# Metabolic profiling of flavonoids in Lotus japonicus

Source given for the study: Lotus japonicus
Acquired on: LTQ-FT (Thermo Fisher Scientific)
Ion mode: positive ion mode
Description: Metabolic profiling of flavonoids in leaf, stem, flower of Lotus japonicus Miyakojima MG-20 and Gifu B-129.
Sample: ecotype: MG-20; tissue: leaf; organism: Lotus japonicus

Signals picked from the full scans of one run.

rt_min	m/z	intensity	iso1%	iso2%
7.40	1141.611	3.1e4	-	-
7.40	818.981	4.1e4	-	-
7.40	249.206	2.1e4	-	-
7.40	266.232	1.4e4	-	-
7.41	816.958	3.1e4	-	-
7.41	570.827	1.7e4	-	-
7.42	814.987	6.4e4	32	-
7.43	1126.686	1.8e4	-	-
7.44	306.999	6.4e4	-	-
7.44	814.962	1.9e4	-	-
7.45	378.035	5.6e4	-	-
7.46	812.990	2.8e4	-	-
7.46	441.019	1.7e4	-	-
7.49	207.159	8.2e4	-	-
7.50	423.008	1.5e4	-	-
7.51	376.038	5.4e4	-	-
7.51	266.232	1.8e4	-	-
7.53	249.206	2.5e4	-	-
7.53	380.032	1.8e4	-	-
7.58	812.969	2.3e4	-	-
7.58	405.204	1.6e4	-	-
7.61	610.274	4.5e4	-	-
7.64	380.032	1.6e4	-	-
7.64	1101.654	1.3e4	73	-
7.65	249.206	2.4e4	-	-
7.67	820.978	1.3e4	-	-
7.69	1124.634	8.3e4	-	-
7.69	810.398	3.4e4	-	-
7.70	376.038	5.5e4	22	-
7.70	1120.728	1.9e4	-	-
7.71	817.988	2.1e4	-	-
7.76	1119.725	4.2e4	-	-
7.78	378.035	5.1e4	-	-
7.78	380.032	1.6e4	-	-
7.78	550.848	1.3e4	-	-
7.79	610.276	7.1e4	-	-
7.79	814.964	4.9e4	-	-
7.81	249.206	2.5e4	-	-
7.87	1118.721	6.1e4	-	-
7.89	819.985	1.3e4	-	-
7.90	540.611	1.5e4	-	-
7.92	249.206	2.6e4	-	-
7.93	266.232	1.8e4	-	-
8.01	271.191	5.1e4	-	-
8.01	550.848	1.5e4	-	-
8.01	266.232	1.4e4	-	-
8.06	249.206	2.4e4	-	-
8.08	609.268	1.3e4	-	-
8.08	814.963	4.4e4	-	-
8.11	378.035	5.1e4	16	36
8.15	249.206	2.3e4	-	-
8.23	1141.601	1.9e4	-	-
8.23	611.289	1.6e4	-	-
8.25	376.038	4.8e4	-	-
8.26	266.232	1.5e4	-	-
8.33	266.232	1.5e4	-	-
8.33	271.189	6.3e4	-	-
8.37	249.206	2.2e4	-	-
8.43	379.888	5.5e4	-	-
8.45	378.035	4.0e4	-	-
8.45	249.206	2.4e4	-	-
8.47	376.038	4.2e4	-	-
8.48	271.190	7.4e4	-	-
8.51	249.206	2.4e4	-	-
8.54	266.232	1.5e4	-	-
8.56	249.206	2.7e4	-	-
8.65	249.206	2.6e4	-	-
8.65	266.232	1.8e4	-	-
8.70	266.232	1.6e4	-	-
8.73	249.206	2.4e4	-	-
8.79	611.291	1.3e4	-	-
8.82	1140.614	5.2e4	53	-
8.84	271.187	5.6e4	-	-
8.84	266.232	1.6e4	-	-
8.86	249.206	2.3e4	-	-
8.87	266.232	1.8e4	-	-
8.90	379.886	3.9e4	-	-
8.95	207.162	7.7e4	-	-
8.96	379.036	2.8e4	-	-
9.01	561.839	2.0e4	26	-
9.03	266.232	1.7e4	-	-
9.03	811.919	1.3e4	-	-
9.05	271.188	6.5e4	-	-
9.09	376.038	4.4e4	-	-
9.09	378.035	4.3e4	-	-
9.09	266.232	1.8e4	-	-
9.10	1139.607	8.7e4	54	-
9.12	249.206	2.7e4	-	-
9.19	266.232	1.6e4	-	-
9.21	1141.612	1.9e4	-	-
9.22	376.038	3.9e4	22	109
9.23	562.834	1.6e4	-	-
9.26	249.206	3.0e4	-	-
9.34	249.206	2.7e4	-	-
9.38	380.034	3.9e4	-	-
9.38	1140.608	3.4e4	-	-
9.44	378.035	3.5e4	-	-
9.44	266.232	1.8e4	-	-
9.48	266.232	1.8e4	-	-
9.53	249.206	2.7e4	-	-
